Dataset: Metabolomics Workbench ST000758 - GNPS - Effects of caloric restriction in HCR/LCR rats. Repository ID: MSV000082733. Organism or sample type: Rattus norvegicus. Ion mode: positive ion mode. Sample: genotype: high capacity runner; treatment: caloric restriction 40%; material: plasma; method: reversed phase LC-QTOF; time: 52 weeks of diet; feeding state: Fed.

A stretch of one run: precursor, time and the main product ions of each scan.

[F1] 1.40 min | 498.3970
50-100%: 184.0735
10-50%: 498.3969; 481.3763; 327.2029; 186.0772; 185.0768
0-10%: 480.3278; 177.1183; 133.0871; 125.0005

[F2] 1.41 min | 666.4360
50-100%: 666.4270
10-50%: 520.3391; 184.0739
0-10%: 515.3070; 104.1087

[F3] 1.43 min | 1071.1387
50-100%: 1071.1423
0-10%: 1067.6997; 1063.7327; 1063.6775; 1063.6268; 1050.6521; 1046.6781; 1040.6528; 1011.4849; 811.5027; 811.4890; 811.4677; 583.3051; 559.2985; 558.3578; 558.2966; 551.3459; 551.3128; 544.3329; 542.3228; 521.3347; 518.3204; 104.1075

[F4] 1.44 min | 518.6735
50-100%: 459.2470
10-50%: 313.2722; 146.9819

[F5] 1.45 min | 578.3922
50-100%: 520.3391
10-50%: 578.3899; 518.3196; 184.0728
0-10%: 502.3265; 459.2458; 451.1620

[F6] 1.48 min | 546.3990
50-100%: 184.0737
10-50%: 529.3698; 528.3421; 104.1082
0-10%: 125.0007

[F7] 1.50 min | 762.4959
50-100%: 762.4917
10-50%: 534.2906
0-10%: 760.0500; 744.4456; 744.4211; 726.4298; 724.3402; 704.4008; 703.3337; 702.2776; 658.2719; 648.3879; 614.2672; 526.3472; 519.3186; 518.3130; 515.3126; 502.3419; 496.3274; 482.7436; 482.7318; 478.3412; 478.2721; 475.2077; 431.1860; 415.1861; 313.2824; 184.0719; 104.1073

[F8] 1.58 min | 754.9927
50-100%: 754.9907; 518.3196; 496.3382
10-50%: 459.2473
0-10%: 478.3257; 184.0729; 104.1074

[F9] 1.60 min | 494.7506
50-100%: 477.3027; 184.0723
10-50%: 477.2186; 476.3504; 476.3135; 166.0652

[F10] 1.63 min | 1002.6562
50-100%: 1002.6548
10-50%: 991.6650
0-10%: 992.6751; 754.9955; 518.3180; 496.3390; 478.3309; 104.1069

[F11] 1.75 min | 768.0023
50-100%: 767.9952
10-50%: 544.3350; 522.3533; 518.3265; 496.3366; 184.0741
0-10%: 757.3973; 638.3146; 598.2797; 542.8306; 525.3690; 523.3414; 520.6920; 504.3482; 504.3301; 485.2664; 478.3304; 459.2453; 339.2917; 125.0012; 104.1071

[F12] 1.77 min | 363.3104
50-100%: 363.3065; 195.1272
10-50%: 346.2445; 327.2252; 292.2017; 215.0867; 196.9950; 177.1066; 172.9869; 158.9800; 133.0842; 89.0623; 59.0626
0-10%: 345.2801; 328.2689; 187.0037; 132.9963; 107.0695; 57.0720

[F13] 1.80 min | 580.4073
50-100%: 522.3548
10-50%: 580.4057; 184.0724
0-10%: 504.3470

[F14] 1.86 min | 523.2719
50-100%: 505.3480; 184.0736
10-50%: 185.0766; 104.1079
0-10%: 521.6828; 340.2932; 125.0000; 105.1108; 86.0971

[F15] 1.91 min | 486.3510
50-100%: 486.3499
10-50%: 427.2802
0-10%: 469.2528; 433.3734; 383.2513; 119.0855

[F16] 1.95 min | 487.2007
50-100%: 487.1981
10-50%: 428.2934; 353.1258; 219.0559
0-10%: 459.9687; 384.2525; 184.0720

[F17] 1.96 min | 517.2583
50-100%: 458.2926
10-50%: 517.2563; 500.2842; 457.2891; 414.2619; 119.0850; 104.1076
0-10%: 414.2833; 412.3595; 328.2886; 161.0172; 105.1106

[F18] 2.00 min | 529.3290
50-100%: 529.3266
10-50%: 492.3456
0-10%: 527.6351; 512.4131; 499.7926; 492.2773; 490.7818; 489.2300; 485.1833; 473.1173; 470.2629; 463.2186; 445.2044; 433.2767; 433.2088; 346.9744; 346.0326; 330.2088; 329.2094; 328.2012; 327.2871; 327.2088; 316.9479; 309.2101; 304.9525; 240.1503; 240.0957; 180.9566; 162.9464; 135.0912; 134.0907; 133.0862; 124.9993; 104.1085; 89.0616; 86.0967

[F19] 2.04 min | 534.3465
50-100%: 534.3424
10-50%: 475.2698; 433.1499
0-10%: 517.2552; 475.2214; 474.2639; 377.0876; 329.2940; 119.0853; 105.1115; 104.1085

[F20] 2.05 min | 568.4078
50-100%: 510.3550
10-50%: 568.4059; 184.0731
0-10%: 492.3434

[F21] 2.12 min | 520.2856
50-100%: 503.2540
10-50%: 447.1925; 433.1580; 313.1223; 184.0717
0-10%: 502.3350; 369.1768; 283.1070; 104.1077

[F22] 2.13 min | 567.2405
50-100%: 567.2375
10-50%: 509.3797; 437.2041; 434.1402; 419.1807; 184.0706; 59.0618
0-10%: 537.3446; 536.3260; 526.2496; 526.2270; 466.1740; 461.1779; 419.1552; 59.0711

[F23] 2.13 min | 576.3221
50-100%: 576.3221
10-50%: 531.2726; 88.1138
0-10%: 411.1799; 397.2010; 263.1270; 133.0657; 119.0865

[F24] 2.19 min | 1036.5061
50-100%: 531.2718
10-50%: 1036.5013; 548.2980
0-10%: 397.1997

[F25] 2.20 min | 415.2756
50-100%: 295.1951
10-50%: 355.2158; 313.2049
0-10%: 373.2259; 331.2181

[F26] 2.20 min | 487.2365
50-100%: 487.2358
10-50%: 281.0704; 235.1102; 217.0999
0-10%: 485.7304; 469.2348; 444.2356; 341.3026; 197.0098; 151.0522; 146.9866; 133.0422

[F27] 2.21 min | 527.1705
50-100%: 527.1724; 510.1900
10-50%: 186.0782; 185.0771; 184.0740
0-10%: 524.3684; 510.3997; 509.3623; 471.1114; 454.1305; 187.0816

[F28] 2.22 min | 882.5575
50-100%: 394.3523; 377.3262
10-50%: 822.5420; 195.1232
0-10%: 533.2789; 532.2767

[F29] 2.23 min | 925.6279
50-100%: 395.3559; 394.3525; 377.3256
10-50%: 925.6215; 547.3559; 546.3625; 378.3279; 195.1222
0-10%: 907.5429; 865.5942; 546.3397; 524.3666; 196.1271

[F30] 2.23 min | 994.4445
50-100%: 489.2163
10-50%: 994.4506; 977.4329; 865.2922; 506.2407; 433.1532; 377.0906
0-10%: 921.3616; 524.3689

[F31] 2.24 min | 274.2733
50-100%: 197.0879
10-50%: 239.2088; 239.1575; 221.1970; 221.1503; 201.1816; 91.0552; 67.0589; 57.0728

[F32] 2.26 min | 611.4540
50-100%: 551.4286; 295.1941
10-50%: 611.4527; 569.4429; 524.3698; 313.2047; 184.0744
0-10%: 355.2159; 331.2140

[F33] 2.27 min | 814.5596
50-100%: 814.5538; 778.5373
10-50%: 796.5510; 184.0732
0-10%: 284.3287

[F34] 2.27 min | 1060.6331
50-100%: 530.3806
10-50%: 1060.6470
0-10%: 804.5698; 548.3623; 546.3498; 524.3699; 471.3085

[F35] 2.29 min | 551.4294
50-100%: 534.2897; 295.1943; 184.0734
10-50%: 313.2065; 185.0767; 120.0895; 119.0866
0-10%: 549.6151; 533.3813; 400.2202; 310.1405; 309.1367; 238.1704; 237.1630; 133.0674

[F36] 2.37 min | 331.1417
50-100%: 235.1461; 220.1248
10-50%: 314.1385; 295.2267; 281.1057; 277.2133; 251.1452; 236.1203; 225.0627; 219.1189; 205.0973; 150.0268; 149.0225; 98.9834; 92.0593; 91.0562
0-10%: 314.1567; 296.2301; 278.8643; 237.1671; 236.1455; 205.1059; 193.1032; 139.1150

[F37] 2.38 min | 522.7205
50-100%: 184.0724
10-50%: 504.3489; 104.1071
0-10%: 124.9971

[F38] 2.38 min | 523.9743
50-100%: 506.3588; 184.0731
10-50%: 341.3041; 125.0000; 104.1080
0-10%: 447.2856; 258.1096; 166.0621; 86.0979

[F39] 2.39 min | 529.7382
50-100%: 470.3016
10-50%: 511.3757; 471.3063; 426.2719; 187.0759; 186.0773; 185.0790; 104.1076
0-10%: 509.3555; 506.3712; 427.2798; 341.3018; 184.0732; 161.0160; 160.0167; 124.9938; 105.1100; 86.0996

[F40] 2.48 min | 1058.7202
50-100%: 1058.7184
10-50%: 1047.7329
0-10%: 1055.3387; 1048.7451; 966.6042; 797.0405; 546.3564; 538.3857; 525.3705; 524.3693; 506.3594
